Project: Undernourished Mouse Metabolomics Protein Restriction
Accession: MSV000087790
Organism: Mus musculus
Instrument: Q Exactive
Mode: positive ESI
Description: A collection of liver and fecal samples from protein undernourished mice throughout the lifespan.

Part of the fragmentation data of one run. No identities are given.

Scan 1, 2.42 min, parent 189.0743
86.096 100
132.102 49
143.118 28

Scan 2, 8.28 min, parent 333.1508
71.085 15
72.937 11
81.070 12
90.948 7
91.054 10
95.086 7
99.080 10
181.031 6
187.112 8
203.126 10
259.191 6
281.095 7
331.137 8
333.151 100

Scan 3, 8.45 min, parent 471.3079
54.039 41
57.070 46
81.070 40
111.924 40
116.128 49
163.937 48
299.256 67
321.276 99
322.278 100

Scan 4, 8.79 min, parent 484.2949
53.965 4
132.887 5
157.189 5
358.044 5
484.295 100

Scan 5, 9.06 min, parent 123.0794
92.898 5
106.073 20
119.844 6
123.081 100

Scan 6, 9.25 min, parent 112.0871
54.034 2
56.050 9
68.050 2
69.045 4
69.070 5
70.065 18
71.060 13
71.069 2
83.061 4
85.076 7
95.024 5
95.061 8
97.064 2
112.087 100

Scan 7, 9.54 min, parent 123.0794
82.053 100
83.060 7
123.080 10

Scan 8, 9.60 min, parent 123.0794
81.045 5
82.053 100
83.060 6
123.080 7

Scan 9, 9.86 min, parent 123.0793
81.045 5
82.053 100
83.060 6
96.068 6
123.080 10

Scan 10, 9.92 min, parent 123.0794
81.045 5
82.053 100
83.060 6
123.080 6

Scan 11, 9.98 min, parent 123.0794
81.045 4
82.053 100
83.060 5
123.080 5

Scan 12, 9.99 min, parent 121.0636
80.037 6
81.045 100
106.040 4
121.064 51
